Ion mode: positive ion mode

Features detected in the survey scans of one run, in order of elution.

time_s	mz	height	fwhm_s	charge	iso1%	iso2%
991	441.339	1.7e1	4	-	-	-
991	384.360	1.6e1	4	-	-	-
992	608.613	6.0e1	7	-	-	-
992	638.226	3.9e1	7	-	-	-
992	536.510	3.7e1	3	-	-	-
992	357.265	3.5e1	9	-	-	-
992	758.581	3.0e1	4	-	-	-
992	663.483	2.5e1	14	-	-	-
992	693.464	2.2e1	5	-	-	-
992	684.644	2.0e1	3	-	-	-
992	136.028	1.6e1	3	-	-	-
992	578.574	5.9e1	7	-	-	-
992	632.608	4.8e1	6	-	-	-
992	540.553	3.9e1	7	-	-	-
992	621.621	3.6e1	4	-	-	-
992	537.519	2.4e1	3	-	-	-
992	539.545	2.2e1	8	-	-	-
993	520.484	3.1e1	3	-	-	-
993	577.382	1.4e1	3	-	-	-
993	626.206	4.8e1	6	-	-	-
993	616.576	3.5e1	9	-	-	-
993	609.612	3.0e1	4	-	-	-
993	553.554	2.9e1	9	-	-	-
993	647.635	2.1e1	4	-	-	-
993	661.652	1.7e1	4	-	-	-
993	217.109	1.7e1	6	-	-	-
993	542.446	1.6e1	6	-	-	-
993	704.561	1.3e1	6	-	-	-
994	592.590	5.7e1	12	1	62	102
994	582.603	4.9e1	12	-	-	-
994	551.531	3.3e1	5	-	-	-
994	391.297	2.5e1	5	-	-	-
994	579.569	4.6e1	14	-	-	-
994	572.514	2.4e1	9	-	-	-
994	609.632	2.2e1	5	-	-	-
994	677.679	1.9e1	7	-	-	-
994	691.670	1.6e1	3	-	-	-
994	722.701	1.5e1	6	-	-	-
995	662.673	3.6e1	5	-	-	-
995	660.657	3.3e1	5	-	-	-
995	638.654	3.2e1	6	-	-	-
995	549.517	2.8e1	10	-	-	-
995	615.566	2.7e1	11	-	-	-
995	184.992	2.4e1	10	-	-	-
995	139.991	2.2e1	5	-	-	-
995	542.569	1.7e1	3	-	-	-
995	615.160	1.7e1	5	-	-	-
995	541.566	1.3e1	8	-	-	-
995	670.640	2.3e1	4	-	-	-
995	136.024	1.8e1	8	-	-	-
995	532.479	1.7e1	7	-	-	-
996	606.606	4.9e1	6	-	-	-
996	644.610	3.4e1	3	-	-	-
996	112.017	3.0e1	8	-	-	-
996	673.624	2.4e1	5	-	-	-
996	651.666	2.2e1	8	-	-	-
996	577.396	1.6e1	3	-	-	-
996	506.476	1.6e1	2	-	-	-
996	698.659	1.6e1	9	-	-	-
996	688.674	3.1e1	23	-	-	-
996	510.516	3.1e1	4	-	-	-
996	103.960	2.6e1	34	-	-	-
996	692.703	2.3e1	10	-	-	-
996	112.090	2.2e1	31	-	-	-
996	617.583	1.8e1	3	-	-	-
997	564.547	5.3e1	8	-	-	-
997	182.193	5.3e1	7	-	-	-
997	662.662	4.0e1	8	-	-	-
997	529.425	3.1e1	3	-	-	-
997	313.240	2.9e1	11	-	-	-
997	526.527	2.8e1	7	-	-	-
998	590.567	5.1e1	9	-	-	-
998	604.579	5.0e1	7	1	61	-
998	548.522	4.5e1	5	-	-	-
998	485.390	3.1e1	9	-	-	-
998	625.220	2.9e1	2	-	-	-
998	600.567	2.4e1	3	-	-	-
998	625.656	2.1e1	9	-	-	-
998	641.577	1.8e1	5	-	-	-
998	505.461	1.3e1	6	-	-	-
998	622.628	5.7e1	6	-	-	-
998	445.322	3.4e1	15	-	-	-
998	508.484	3.0e1	7	-	-	-
998	649.644	2.8e1	3	-	-	-
998	637.659	2.5e1	6	-	-	-
998	603.565	2.4e1	3	-	-	-
999	608.611	6.0e1	8	-	-	-
999	441.369	2.4e1	3	-	-	-
999	498.513	2.3e1	4	-	-	-
999	487.369	2.1e1	5	-	-	-
999	650.653	4.3e1	5	-	-	-
999	568.573	4.1e1	4	-	-	-
999	577.547	3.0e1	8	-	-	-
999	551.531	2.5e1	5	-	-	-
999	706.733	2.1e1	4	-	-	-
999	273.167	1.9e1	3	-	-	-
999	250.186	1.3e1	5	-	-	-
1000	415.287	5.4e1	2	-	-	-
1000	565.548	2.9e1	10	-	-	-
1000	112.092	2.3e1	5	-	-	-
